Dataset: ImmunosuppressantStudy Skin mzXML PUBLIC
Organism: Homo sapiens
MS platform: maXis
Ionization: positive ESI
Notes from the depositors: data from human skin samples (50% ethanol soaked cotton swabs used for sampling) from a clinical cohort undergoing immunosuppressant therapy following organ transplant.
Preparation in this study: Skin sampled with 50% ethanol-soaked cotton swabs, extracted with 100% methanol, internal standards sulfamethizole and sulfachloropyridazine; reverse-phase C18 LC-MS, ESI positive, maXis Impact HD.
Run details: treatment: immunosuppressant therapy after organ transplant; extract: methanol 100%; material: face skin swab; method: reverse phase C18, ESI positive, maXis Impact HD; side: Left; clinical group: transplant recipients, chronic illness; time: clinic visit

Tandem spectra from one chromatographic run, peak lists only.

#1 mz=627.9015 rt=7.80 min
#1 89.0600;2
#2 109.1005;1
#3 123.1167;1
#4 133.0862;4
#5 177.1110;2
#6 221.1389;1
#7 311.2939;100
#8 312.2967;33
#9 313.3013;3
#10 333.1889;3
#11 334.1893;2
#12 377.2132;4
#13 378.2131;1
#14 421.2383;2
#15 422.2449;3
#16 439.3557;1
#17 465.2563;1
#18 469.3095;1
#19 485.3031;1
#20 613.3357;1
#21 627.9009;67

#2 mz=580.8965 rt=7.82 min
#1 89.0603;2
#2 133.0861;3
#3 177.1122;2
#4 311.2944;100
#5 312.2974;20
#6 313.2991;3
#7 377.2139;2
#8 421.2397;1

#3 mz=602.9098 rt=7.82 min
#1 89.0589;3
#2 95.0868;2
#3 97.1014;1
#4 133.0863;4
#5 177.1120;3
#6 221.1391;1
#7 283.1750;1
#8 309.2759;1
#9 311.2940;100
#10 312.2972;24
#11 313.3012;2
#12 333.1857;2
#13 377.2150;2
#14 421.2405;2

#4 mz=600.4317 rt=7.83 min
#1 89.0597;3
#2 95.0868;2
#3 109.1013;1
#4 133.0862;6
#5 177.1118;4
#6 221.1396;1
#7 311.2942;100
#8 312.2972;20
#9 313.2985;3
#10 333.1864;2
#11 377.2126;2
#12 421.2387;1

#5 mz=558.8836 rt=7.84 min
#1 89.0603;2
#2 95.0862;1
#3 133.0862;3
#4 177.1118;2
#5 311.2942;100
#6 312.2974;22
#7 313.2989;2
#8 377.2144;1
#9 421.2411;2

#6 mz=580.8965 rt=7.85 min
#1 89.0618;1
#2 95.0860;2
#3 109.1017;1
#4 133.0851;4
#5 177.1120;3
#6 221.1362;1
#7 283.1740;1
#8 311.2940;100
#9 312.2978;25
#10 313.2984;2
#11 333.1878;1
#12 377.2129;3
#13 421.2388;1
#14 569.3143;1

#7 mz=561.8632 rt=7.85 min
#1 89.0608;2
#2 95.0870;2
#3 109.1022;1
#4 133.0861;3
#5 177.1124;1
#6 311.2943;100
#7 312.2974;33
#8 313.3001;5
#9 333.1885;3
#10 377.2143;5
#11 421.2386;4
#12 483.3258;1
#13 525.2858;1
#14 526.2959;1
#15 561.8619;68

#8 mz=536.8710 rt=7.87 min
#1 89.0606;2
#2 95.0860;1
#3 133.0862;3
#4 177.1120;2
#5 311.2944;100
#6 312.2970;19
#7 313.3004;2
#8 333.1876;1
#9 377.2145;2
#10 525.2875;1

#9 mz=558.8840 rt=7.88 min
#1 89.0606;2
#2 111.0798;2
#3 123.1156;2
#4 131.0893;2
#5 133.0901;4
#6 163.1451;2
#7 175.1061;2
#8 177.1145;3
#9 263.1577;2
#10 311.2942;100
#11 312.2979;27
#12 313.3002;5
#13 377.2149;2
#14 378.2126;2
#15 421.2377;4
#16 444.4298;2
#17 466.2923;2
#18 469.3159;2
#19 501.2949;2
#20 508.2833;3
#21 525.2922;2
#22 557.3375;2

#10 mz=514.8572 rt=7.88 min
#1 89.0609;3
#2 95.0849;1
#3 109.1021;1
#4 133.0869;3
#5 177.1119;1
#6 311.2943;100
#7 312.2976;20
#8 313.2993;2
#9 333.1874;1
#10 377.2146;2
#11 421.2406;1
#12 481.2604;1

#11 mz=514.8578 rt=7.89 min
#1 89.0600;2
#2 95.0863;2
#3 109.1018;2
#4 133.0861;4
#5 177.1123;1
#6 311.2946;100
#7 312.2980;23
#8 313.2997;2
#9 333.1877;2
#10 377.2163;2
#11 421.2399;2

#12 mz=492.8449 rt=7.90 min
#1 81.0685;1
#2 89.0611;2
#3 95.0865;2
#4 97.1018;2
#5 109.1013;2
#6 133.0842;1
#7 177.1088;2
#8 267.2637;1
#9 311.2944;100
#10 312.2975;21
#11 313.3002;4
#12 333.1894;2
#13 377.2156;3
#14 378.2184;2
#15 421.2393;3
#16 481.2615;2

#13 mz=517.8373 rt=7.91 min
#1 85.0695;3
#2 89.0588;5
#3 95.0869;4
#4 109.1025;5
#5 111.0462;3
#6 133.0860;9
#7 135.0866;3
#8 188.1088;3
#9 189.1070;4
#10 227.1260;4
#11 247.1591;3
#12 309.2790;3
#13 311.2943;100
#14 312.2957;27
#15 313.2649;4
#16 313.3038;7
#17 377.2150;3
#18 421.2387;4
#19 455.3019;4
#20 499.3196;3
#21 515.3685;3
#22 517.8365;26

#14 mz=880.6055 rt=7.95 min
#1 283.2631;5
#2 311.2940;6
#3 312.2972;8
#4 313.3015;5
#5 880.6049;100

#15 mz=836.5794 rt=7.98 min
#1 133.0861;2
#2 177.1127;3
#3 283.2636;7
#4 284.2632;3
#5 311.2939;6
#6 312.2969;6
#7 313.3003;4
#8 314.2948;1
#9 355.3195;1
#10 500.3232;1
#11 505.3531;2
#12 506.3553;3
#13 833.5283;1
#14 834.5488;1
#15 836.5783;100

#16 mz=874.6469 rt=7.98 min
#1 133.0854;16
#2 167.1065;5
#3 175.0978;6
#4 177.1112;10
#5 227.1218;7
#6 262.2520;10
#7 283.2629;48
#8 284.2642;11
#9 285.2712;5
#10 309.2679;6
#11 311.2942;100
#12 312.2968;22
#13 355.3112;6
#14 377.2136;4
#15 399.3493;4
#16 421.2409;4
#17 487.3095;5
#18 516.4756;6
#19 582.8820;5
#20 871.5100;4
#21 871.5608;4
#22 874.6357;6

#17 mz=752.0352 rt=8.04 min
#1 89.0608;1
#2 131.0697;1
#3 133.0857;2
#4 144.0753;2
#5 177.1115;3
#6 239.2379;2
#7 255.2316;3
#8 283.1781;1
#9 283.2628;100
#10 284.2660;19
#11 285.2699;4
#12 311.2935;2
#13 327.2891;1
#14 333.1903;1
#15 377.2107;2
#16 385.2135;1
#17 421.2412;1
#18 499.3256;2
#19 748.5255;2
#20 749.4791;3
#21 750.4914;2

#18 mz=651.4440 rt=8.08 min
#1 95.0871;14
#2 102.0690;10
#3 133.0886;8
#4 135.1161;7
#5 177.1150;8
#6 189.1082;6
#7 197.0822;7
#8 199.0943;6
#9 211.0939;7
#10 283.2634;100
#11 284.2673;18
#12 311.2950;16
#13 357.1885;6
#14 373.2284;9
#15 377.2178;8
#16 395.2027;24
#17 463.3433;11
#18 477.3527;13
#19 478.3604;7
#20 491.3331;6
#21 649.4316;22
#22 651.4440;100

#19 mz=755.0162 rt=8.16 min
#1 87.0449;2
#2 95.0870;3
#3 117.0915;2
#4 133.0861;6
#5 177.1131;3
#6 184.0740;2
#7 239.2368;2
#8 255.2346;3
#9 281.2484;1
#10 283.1801;2
#11 283.2627;100
#12 284.2665;27
#13 285.2692;4
#14 311.2976;3
#15 333.1874;3
#16 377.2161;5
#17 378.2239;2
#18 413.2595;1
#19 421.2429;2
#20 485.3064;1
#21 752.4819;1
#22 755.0151;31

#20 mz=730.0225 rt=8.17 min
#1 95.0870;2
#2 109.1033;1
#3 133.0861;5
#4 177.1115;4
#5 199.0954;3
#6 221.1414;2
#7 227.1323;1
#8 232.1283;1
#9 239.2359;3
#10 255.2354;2
#11 283.1752;2
#12 283.2632;100
#13 284.2662;25
#14 285.2680;4
#15 311.2944;1
#16 327.2861;2
#17 333.1902;2
#18 377.2152;3
#19 421.2368;2
#20 422.2469;1
#21 483.3708;1
#22 529.3370;1

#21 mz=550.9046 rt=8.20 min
#1 97.1111;37
#2 98.1106;31
#3 101.0990;53
#4 117.0912;75
#5 133.0954;43
#6 165.0739;33
#7 173.1542;100
#8 228.1341;48
#9 239.1248;44
#10 255.1545;38
#11 283.2636;48
#12 312.2226;41
#13 331.2146;32
#14 377.2071;35
#15 387.2751;39
#16 427.3045;65
#17 469.3423;32
#18 485.3556;58
#19 487.3242;38
#20 543.3781;38
#21 548.3643;38
#22 549.3760;69

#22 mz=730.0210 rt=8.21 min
#1 89.0602;1
#2 95.0869;1
#3 109.1036;2
#4 133.0857;2
#5 177.1125;3
#6 239.2359;2
#7 255.2318;2
#8 283.2635;100
#9 284.2654;29
#10 285.2675;3
#11 311.2920;1
#12 333.1904;2
#13 339.3276;2
#14 377.2162;3
#15 413.2520;1
#16 421.2412;1
#17 485.2997;1
#18 513.3438;1
#19 663.4803;1

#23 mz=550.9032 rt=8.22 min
#1 84.0568;40
#2 111.1176;32
#3 117.0953;35
#4 157.1234;32
#5 173.1546;100
#6 174.1635;34
#7 207.0991;50
#8 227.1177;40
#9 231.1918;86
#10 233.1604;33
#11 234.1436;39
#12 265.1404;35
#13 313.2179;37
#14 371.2518;35
#15 372.2456;47
#16 387.2765;34
#17 487.3410;59
#18 543.3773;35
#19 545.9367;34
#20 546.3696;36
#21 548.3864;56
#22 549.3738;91

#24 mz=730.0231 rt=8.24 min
#1 89.0602;1
#2 133.0871;3
#3 239.2366;1
#4 255.2319;1
#5 283.2635;100
#6 284.2666;20
#7 285.2702;3
#8 311.2928;3
#9 327.2895;1
#10 333.1866;1
#11 339.3245;2
#12 377.2144;2
#13 421.2414;1

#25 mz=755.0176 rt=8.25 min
#1 109.1042;2
#2 117.0909;5
#3 133.0870;2
#4 177.1110;2
#5 184.0722;2
#6 255.2338;7
#7 256.2369;3
#8 283.2628;100
#9 284.2667;25
#10 285.2694;3
#11 289.1624;2
#12 311.2921;8
#13 333.1861;4
#14 375.2079;3
#15 377.2119;5
#16 421.2397;4
#17 465.2672;3
#18 471.2964;2
#19 485.3075;2
#20 745.4133;2
#21 752.5219;2
#22 755.0128;26

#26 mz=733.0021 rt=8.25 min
#1 95.0869;1
#2 109.1007;2
#3 133.0871;2
#4 177.1109;2
#5 255.2318;3
#6 281.2489;1
#7 283.2629;100
#8 284.2669;26
#9 285.2682;3
#10 311.2929;2
#11 333.1862;3
#12 334.1902;1
#13 377.2151;3
#14 421.2407;2
#15 422.2410;2
#16 471.2931;1
#17 485.3063;1
#18 639.3549;1
#19 729.4637;2
#20 730.4803;1
#21 731.4860;4
#22 732.9996;27

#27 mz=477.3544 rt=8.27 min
#1 91.0581;7
#2 109.1031;6
#3 161.0508;6
#4 163.1527;6
#5 166.9700;7
#6 269.0589;6
#7 283.2624;13
#8 301.1380;7
#9 419.2953;6
#10 477.3538;100

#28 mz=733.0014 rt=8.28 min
#1 95.0870;1
#2 133.0849;3
#3 177.1150;1
#4 219.2101;1
#5 255.2274;2
#6 283.2629;100
#7 284.2658;24
#8 285.2685;3
#9 311.2935;2
#10 312.2941;1
#11 333.1893;2
#12 377.2141;4
#13 421.2442;1
#14 463.2510;1
#15 485.3073;1
#16 543.3483;1
#17 730.0208;1
#18 731.0297;1
#19 731.4960;1
#20 733.0024;31

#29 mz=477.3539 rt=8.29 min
#1 95.0865;5
#2 96.0541;5
#3 123.1155;5
#4 141.1288;5
#5 154.1189;5
#6 167.1114;5
#7 179.0646;5
#8 191.0424;6
#9 207.1399;6
#10 306.1328;10
#11 307.1076;5
#12 361.1946;6
#13 361.3195;5
#14 362.1956;11
#15 363.1743;5
#16 363.2021;5
#17 399.2255;5
#18 413.2575;4
#19 419.2543;7
#20 420.3315;5
#21 474.2510;5
#22 477.3547;100

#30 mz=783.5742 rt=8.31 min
#1 117.0890;11
#2 131.0709;9
#3 133.0857;18
#4 151.1134;12
#5 177.1133;16
#6 184.0717;10
#7 191.1057;8
#8 209.1165;8
#9 227.1253;13
#10 239.1490;8
#11 283.2621;100
#12 284.2684;25
#13 285.2699;13
#14 309.2778;14
#15 311.2967;15
#16 327.2079;9
#17 331.1718;8
#18 377.2118;17
#19 393.2987;14
#20 485.3615;9
#21 780.5217;8
#22 781.4501;9

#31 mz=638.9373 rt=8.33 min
#1 93.0758;10
#2 107.0844;13
#3 109.1364;9
#4 133.0985;10
#5 149.1362;10
#6 175.0923;9
#7 265.1401;9
#8 277.1776;9
#9 283.2613;37
#10 311.2919;42
#11 312.2940;14
#12 312.3366;8
#13 339.3239;100
#14 340.3276;35
#15 367.2134;11
#16 377.2099;16
#17 425.3478;10
#18 449.3405;9
#19 451.3524;11
#20 481.3912;8
#21 635.4532;9
#22 636.3978;9

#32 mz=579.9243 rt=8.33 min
#1 115.1139;44
#2 117.0932;20
#3 147.1180;27
#4 173.1520;100
#5 174.1542;23
#6 201.1619;24
#7 231.1999;26
#8 233.1727;28
#9 291.1663;17
#10 299.0625;18
#11 311.1868;22
#12 311.2213;32
#13 311.2945;32
#14 371.2433;45
#15 486.3514;20
#16 487.3066;19
#17 505.3337;17
#18 543.3832;21
#19 563.3885;17
#20 576.4277;18
#21 577.4108;70
#22 578.4099;17

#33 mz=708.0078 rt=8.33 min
#1 89.0611;1
#2 95.0859;1
#3 115.0773;2
#4 117.0955;1
#5 133.0841;2
#6 177.1127;2
#7 227.1277;5
#8 256.2339;1
#9 283.2626;100
#10 284.2656;27
#11 285.2680;4
#12 309.2756;1
#13 311.2923;2
#14 333.1865;2
#15 351.2384;1
#16 377.2124;2
#17 421.2407;2
#18 451.2297;1
#19 501.3080;1
#20 519.3705;3
#21 701.9545;1
#22 705.4855;3

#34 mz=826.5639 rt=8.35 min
#1 101.0614;7
#2 133.0881;13
#3 151.1112;9
#4 166.0972;8
#5 227.1222;10
#6 239.2378;7
#7 243.2097;7
#8 283.2632;100
#9 284.2631;19
#10 311.2959;16
#11 375.2002;7
#12 439.2671;11
#13 483.3663;8
#14 508.2906;10
#15 525.3100;9
#16 537.8145;7
#17 543.3521;8
#18 690.0182;7
#19 727.4053;7
#20 823.5778;15
#21 824.5978;10
#22 826.5566;12

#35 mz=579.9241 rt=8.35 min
#1 102.0689;20
#2 105.0703;28
#3 115.1114;28
#4 116.1204;19
#5 117.0931;49
#6 121.0997;27
#7 164.9216;20
#8 173.1540;100
#9 174.1565;26
#10 233.1758;23
#11 235.1317;20
#12 263.1696;26
#13 263.9559;23
#14 331.2127;28
#15 339.3207;44
#16 369.2624;22
#17 389.2563;21
#18 429.2710;21
#19 503.3565;29
#20 576.3693;24
#21 577.4025;46
#22 578.4114;25

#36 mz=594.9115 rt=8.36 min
#1 93.0707;4
#2 95.0870;6
#3 101.0703;4
#4 155.1044;4
#5 177.1127;4
#6 209.1165;4
#7 221.1376;6
#8 227.1301;4
#9 265.1628;5
#10 283.2605;6
#11 311.2914;9
#12 312.2944;5
#13 313.2735;4
#14 333.1876;4
#15 336.1895;5
#16 339.3257;100
#17 340.3280;20
#18 413.3423;4
#19 421.2537;4
#20 591.4237;5
#21 592.4246;9
#22 593.2862;4

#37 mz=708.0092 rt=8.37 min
#1 95.0863;1
#2 109.1025;1
#3 133.0863;1
#4 177.1135;2
#5 227.1248;1
#6 239.2345;1
#7 255.2313;2
#8 281.2491;1
#9 283.2629;100
#10 284.2661;26
#11 285.2686;2
#12 311.2933;2
#13 377.2165;2
#14 499.3246;1
#15 519.3610;1
#16 705.4813;2

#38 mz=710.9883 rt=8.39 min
#1 89.0611;1
#2 95.0867;2
#3 97.1012;1
#4 109.0997;1
#5 237.2202;1
#6 239.2353;2
#7 255.2339;2
#8 281.2446;2
#9 283.1683;1
#10 283.2632;100
#11 284.2661;25
#12 285.2690;3
#13 311.2947;3
#14 333.1891;3
#15 377.2158;3
#16 421.2407;2
#17 471.2987;1
#18 499.3212;2
#19 707.4760;2
#20 709.4799;2
#21 710.9865;35

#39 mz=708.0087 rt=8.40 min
#1 95.0862;1
#2 133.0881;2
#3 239.2369;1
#4 255.2299;2
#5 283.2632;100
#6 284.2665;22
#7 285.2690;2
#8 311.2952;2
#9 377.2133;2
#10 421.2408;2

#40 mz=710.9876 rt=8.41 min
#1 95.0867;1
#2 239.2335;1
#3 255.2299;1
#4 283.2626;100
#5 284.2661;24
#6 285.2673;3
#7 311.2928;2
#8 312.2966;2
#9 333.1879;2
#10 334.1896;1
#11 371.3141;1
#12 377.2165;2
#13 378.2215;2
#14 421.2429;2
#15 455.2950;1
#16 457.2737;1
#17 469.3137;1
#18 499.3176;2
#19 708.4795;2
#20 709.4853;2
#21 710.9870;38

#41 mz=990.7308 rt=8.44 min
#1 89.0611;6
#2 131.0711;6
#3 133.0888;11
#4 177.1133;20
#5 197.0763;6
#6 239.0909;11
#7 245.1499;6
#8 283.1829;7
#9 283.2648;29
#10 284.2648;7
#11 339.3265;100
#12 340.2953;8
#13 340.3302;24
#14 493.3224;7
#15 503.3062;7
#16 524.3594;6
#17 533.3832;21
#18 534.3891;9
#19 562.4141;6
#20 987.6058;6
#21 987.6741;9
#22 988.6921;6

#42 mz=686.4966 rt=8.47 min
#1 85.1007;2
#2 95.0862;5
#3 109.1021;2
#4 123.1156;2
#5 133.0859;3
#6 163.1121;2
#7 199.0959;3
#8 227.1271;3
#9 255.2314;5
#10 283.2628;100
#11 284.2664;21
#12 285.2726;5
#13 298.1906;2
#14 303.1492;2
#15 311.2929;6
#16 377.2108;3
#17 385.2326;2
#18 421.2412;2
#19 429.2618;3
#20 457.2737;2
#21 457.3523;2
#22 543.3754;2

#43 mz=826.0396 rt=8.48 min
#1 175.1113;15
#2 177.1157;14
#3 189.1138;15
#4 199.0971;14
#5 211.1340;11
#6 227.1252;43
#7 277.1876;13
#8 283.2641;100
#9 284.2666;13
#10 293.2088;18
#11 299.0564;15
#12 311.2949;33
#13 312.2899;17
#14 333.1876;15
#15 399.2494;21
#16 421.2381;12
#17 483.3627;15
#18 485.3051;14
#19 499.3227;13
#20 605.4698;12
#21 821.5663;12
#22 823.5825;12

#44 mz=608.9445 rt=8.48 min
#1 115.1129;61
#2 117.0915;72
#3 173.1533;91
#4 174.1588;64
#5 175.1319;70
#6 233.1742;39
#7 275.1581;76
#8 283.2615;42
#9 293.2147;43
#10 313.1996;39
#11 323.1854;58
#12 329.2259;43
#13 369.2616;50
#14 371.2394;46
#15 389.2574;40
#16 413.3692;50
#17 427.3072;54
#18 430.2773;46
#19 447.3057;39
#20 487.3374;61
#21 573.0382;43
#22 606.4417;100

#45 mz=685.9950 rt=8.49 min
#1 109.1021;2
#2 123.1162;2
#3 133.0840;3
#4 227.1260;5
#5 228.1487;2
#6 239.2366;2
#7 249.1063;2
#8 283.2629;100
#9 284.2665;21
#10 285.2692;2
#11 299.0606;2
#12 311.2979;3
#13 312.2993;1
#14 333.1902;2
#15 361.2372;2
#16 377.2151;2
#17 401.2277;1
#18 413.2537;2
#19 415.2229;2
#20 421.2386;3
#21 443.2616;1
#22 483.3665;2

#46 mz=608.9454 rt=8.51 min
#1 115.1118;53
#2 117.0904;30
#3 121.0996;19
#4 173.1536;100
#5 174.1512;21
#6 175.1333;18
#7 231.1928;31
#8 233.1766;29
#9 311.2128;18
#10 311.2931;18
#11 369.2590;31
#12 371.2381;29
#13 428.3024;17
#14 429.2820;44
#15 446.3208;17
#16 487.3232;21
#17 503.3494;27
#18 504.3577;18
#19 505.3346;18
#20 606.3251;22
#21 606.4413;20

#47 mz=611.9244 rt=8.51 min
#1 115.1135;5
#2 117.0910;2
#3 167.1051;2
#4 173.1535;8
#5 207.1370;2
#6 223.0951;2
#7 231.1931;2
#8 293.1689;2
#9 311.2202;2
#10 331.1515;2
#11 371.2366;3
#12 390.2583;2
#13 411.3583;2
#14 427.2947;2
#15 487.3217;2
#16 563.3672;2
#17 601.4360;2
#18 609.4283;4
#19 610.3892;2
#20 611.9246;100

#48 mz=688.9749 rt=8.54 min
#1 95.0859;2
#2 239.2382;1
#3 255.2309;2
#4 281.2464;1
#5 283.2626;100
#6 284.2660;23
#7 285.2677;3
#8 311.2957;5
#9 331.1718;1
#10 333.1861;2
#11 363.2104;1
#12 377.2136;2
#13 415.2278;1
#14 421.2418;3
#15 431.2740;1
#16 469.3632;1
#17 471.2984;1
#18 485.3134;2
#19 685.5015;2
#20 686.4431;1
#21 686.5002;1
#22 688.9741;40

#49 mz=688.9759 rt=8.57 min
#1 95.0861;1
#2 255.2315;2
#3 283.2632;100
#4 284.2671;22
#5 285.2692;5
#6 311.2952;2
#7 333.1881;2
#8 377.2130;3
#9 421.2417;1
#10 471.2920;1
#11 687.4737;1
#12 688.9748;54

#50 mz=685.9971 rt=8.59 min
#1 109.1023;1
#2 133.0865;1
#3 239.2370;1
#4 255.2321;2
#5 283.2639;100
#6 284.2671;19
#7 285.2700;2
#8 311.2942;2
#9 333.1891;1
#10 377.2153;1

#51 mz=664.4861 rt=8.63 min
#1 87.0463;1
#2 117.0920;1
#3 175.0955;1
#4 195.1015;1
#5 239.2349;2
#6 255.2314;4
#7 282.0536;2
#8 283.2638;100
#9 284.2670;14
#10 285.2701;2
#11 289.1648;1
#12 300.0658;1
#13 309.2775;1
#14 311.2978;2
#15 313.2714;1
#16 365.2339;1
#17 377.2209;2
#18 408.2430;1
#19 421.2422;1
#20 661.4773;3
#21 662.4647;4
#22 664.4825;3

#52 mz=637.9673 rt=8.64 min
#1 107.0891;17
#2 115.1105;27
#3 117.0929;29
#4 173.1531;100
#5 174.1573;34
#6 185.1380;17
#7 225.0724;23
#8 283.2624;40
#9 311.2553;18
#10 313.2807;18
#11 347.2789;18
#12 357.2008;18
#13 369.2628;51
#14 370.2664;30
#15 371.2408;27
#16 429.2857;30
#17 441.3024;17
#18 487.3248;20
#19 505.3385;22
#20 621.4211;38
#21 635.4540;53
#22 636.4606;25

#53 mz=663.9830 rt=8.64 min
#1 83.0865;1
#2 109.1014;1
#3 211.0972;1
#4 255.2342;1
#5 281.2456;2
#6 283.2636;100
#7 284.2670;18
#8 285.2677;2
#9 299.0600;2
#10 311.2909;2
#11 333.1873;2
#12 377.2099;2
#13 421.2389;1
#14 661.4669;3
#15 662.4719;2

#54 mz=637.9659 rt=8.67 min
#1 115.1113;26
#2 117.0913;24
#3 173.1529;100
#4 175.1330;16
#5 209.0803;12
#6 211.0945;15
#7 231.1955;27
#8 233.1736;27
#9 283.2628;41
#10 284.2656;11
#11 311.2207;11
#12 371.2376;23
#13 387.2685;16
#14 411.3579;17
#15 429.2750;13
#16 445.3138;13
#17 485.3464;14
#18 487.3251;11
#19 601.4359;13
#20 619.4281;11
#21 635.4510;44
#22 636.4501;11

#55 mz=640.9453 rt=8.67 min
#1 109.1023;1
#2 117.0881;2
#3 173.1533;6
#4 174.1547;2
#5 231.1939;2
#6 255.1514;2
#7 283.2635;13
#8 284.2650;4
#9 311.2176;2
#10 359.1805;1
#11 369.2562;2
#12 371.2398;3
#13 421.3879;1
#14 427.2997;2
#15 429.2785;3
#16 430.2887;2
#17 503.3533;1
#18 561.3886;2
#19 563.3679;2
#20 621.4255;1
#21 637.4583;1
#22 640.9460;100

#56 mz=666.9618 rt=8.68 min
#1 95.0865;1
#2 109.1003;2
#3 255.2302;1
#4 283.2625;100
#5 284.2665;22
#6 285.2700;4
#7 311.2941;2
#8 333.1886;2
#9 377.2143;3
#10 378.2155;1
#11 421.2392;2
#12 663.4807;1
#13 666.9611;42

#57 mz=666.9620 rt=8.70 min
#1 95.0863;2
#2 199.0932;1
#3 239.2343;2
#4 255.2294;2
#5 283.2630;100
#6 284.2659;28
#7 285.2681;4
#8 311.2921;2
#9 333.1874;2
#10 377.2145;2
#11 421.2401;1
#12 666.9611;57

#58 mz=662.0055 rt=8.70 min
#1 239.2374;1
#2 255.2302;2
#3 283.2630;100
#4 284.2663;19
#5 285.2685;2
#6 311.2944;2
#7 377.2137;2
#8 421.2399;1

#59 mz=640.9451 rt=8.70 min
#1 95.0835;2
#2 115.1100;2
#3 117.0908;3
#4 173.1524;7
#5 193.1156;3
#6 211.0871;4
#7 255.2297;3
#8 283.2631;39
#9 284.2656;5
#10 285.2669;2
#11 311.2206;2
#12 311.2933;2
#13 369.2610;2
#14 371.2385;3
#15 411.3613;4
#16 503.3524;2
#17 517.3821;2
#18 619.4416;3
#19 621.4235;2
#20 622.4225;2
#21 637.4511;3
#22 640.9442;100

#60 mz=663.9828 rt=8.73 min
#1 255.2307;2
#2 283.2636;100
#3 284.2665;18
#4 285.2684;2
#5 311.2948;2
#6 377.2148;1
